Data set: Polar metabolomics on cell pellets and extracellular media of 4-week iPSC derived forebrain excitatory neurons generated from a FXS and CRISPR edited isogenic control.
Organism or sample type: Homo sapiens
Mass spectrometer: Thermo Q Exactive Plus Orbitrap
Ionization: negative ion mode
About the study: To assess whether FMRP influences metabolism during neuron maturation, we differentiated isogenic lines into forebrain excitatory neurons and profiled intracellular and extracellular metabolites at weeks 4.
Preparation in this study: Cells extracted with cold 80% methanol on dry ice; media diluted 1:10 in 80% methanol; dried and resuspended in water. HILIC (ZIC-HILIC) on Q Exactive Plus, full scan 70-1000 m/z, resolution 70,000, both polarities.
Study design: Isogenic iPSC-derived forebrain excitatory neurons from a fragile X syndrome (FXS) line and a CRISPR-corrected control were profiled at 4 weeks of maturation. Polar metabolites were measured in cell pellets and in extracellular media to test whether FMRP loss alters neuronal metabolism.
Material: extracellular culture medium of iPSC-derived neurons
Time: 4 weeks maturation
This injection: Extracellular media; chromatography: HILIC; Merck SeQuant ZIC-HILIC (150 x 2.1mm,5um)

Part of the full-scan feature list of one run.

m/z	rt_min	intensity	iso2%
289.909	7.47	1.1e5	-
168.831	7.47	9.5e4	-
121.003	7.47	9.4e4	-
238.094	7.47	9.4e4	-
284.775	7.47	8.8e4	-
406.903	7.47	1.6e5	-
275.936	7.47	1.2e5	-
112.984	7.49	7.3e5	-
225.089	7.49	5.6e5	-
129.018	7.49	5.1e5	-
140.045	7.49	5.0e5	-
243.100	7.49	3.8e5	-
377.086	7.49	3.2e5	-
232.084	7.49	2.9e5	-
107.037	7.49	2.8e5	-
223.073	7.49	2.4e5	-
331.919	7.49	2.4e5	-
166.835	7.49	2.0e5	-
191.019	7.49	2.0e5	-
266.116	7.49	1.9e5	-
234.099	7.49	1.9e5	-
109.003	7.49	1.8e5	-
182.056	7.49	1.7e5	-
254.105	7.49	1.6e5	-
231.089	7.49	1.5e5	-
116.003	7.49	1.5e5	-
135.038	7.49	1.4e5	-
266.081	7.49	1.3e5	-
245.115	7.49	1.3e5	-
244.120	7.49	1.3e5	-
229.073	7.49	1.2e5	-
214.109	7.49	1.2e5	-
226.084	7.49	1.1e5	-
167.045	7.49	1.1e5	-
139.014	7.49	1.0e5	-
263.105	7.49	9.9e4	-
249.024	7.49	9.3e4	-
233.104	7.49	9.2e4	-
265.085	7.49	9.1e4	-
254.080	7.49	9.1e4	-
287.127	7.49	8.8e4	-
185.046	7.52	3.5e5	-
181.051	7.52	1.8e5	-
168.041	7.52	1.4e5	-
126.055	7.52	1.3e5	-
290.089	7.52	8.6e4	-
195.810	7.54	6.6e5	-
75.007	7.54	6.3e5	-
228.089	7.54	5.8e5	-
155.035	7.54	4.8e5	-
193.073	7.54	4.7e5	-
199.804	7.54	4.3e5	-
169.051	7.54	4.2e5	-
199.062	7.54	4.2e5	-
239.105	7.54	4.0e5	-
255.100	7.54	3.7e5	-
242.105	7.54	3.3e5	-
240.089	7.54	2.8e5	-
115.029	7.54	2.8e5	-
215.093	7.54	2.8e5	-
197.083	7.54	2.8e5	-
190.062	7.54	2.6e5	-
219.088	7.54	2.5e5	-
269.116	7.54	2.2e5	-
244.084	7.54	2.2e5	-
230.068	7.54	2.0e5	-
249.089	7.54	1.8e5	-
285.111	7.54	1.8e5	-
222.078	7.54	1.7e5	-
258.100	7.54	1.7e5	-
167.057	7.54	1.6e5	-
132.867	7.54	1.6e5	-
259.095	7.54	1.5e5	-
96.044	7.54	1.5e5	-
278.116	7.54	1.5e5	-
126.019	7.54	1.5e5	-
257.080	7.54	1.4e5	-
134.054	7.54	1.4e5	-
149.071	7.54	1.4e5	-
250.085	7.54	1.4e5	-
168.077	7.54	1.4e5	-
153.066	7.54	1.4e5	-
271.095	7.54	1.3e5	-
140.033	7.54	1.2e5	-
227.093	7.54	1.2e5	-
296.127	7.54	1.2e5	-
178.073	7.54	1.2e5	-
221.068	7.54	1.2e5	-
248.079	7.54	1.2e5	-
329.153	7.54	1.1e5	-
241.121	7.54	1.1e5	-
256.095	7.54	1.1e5	-
265.121	7.54	1.0e5	-
283.096	7.54	1.0e5	-
250.094	7.54	1.0e5	-
127.014	7.54	9.9e4	-
269.080	7.54	9.8e4	-
233.068	7.54	9.5e4	-
247.095	7.54	9.3e4	-
256.121	7.54	9.3e4	-
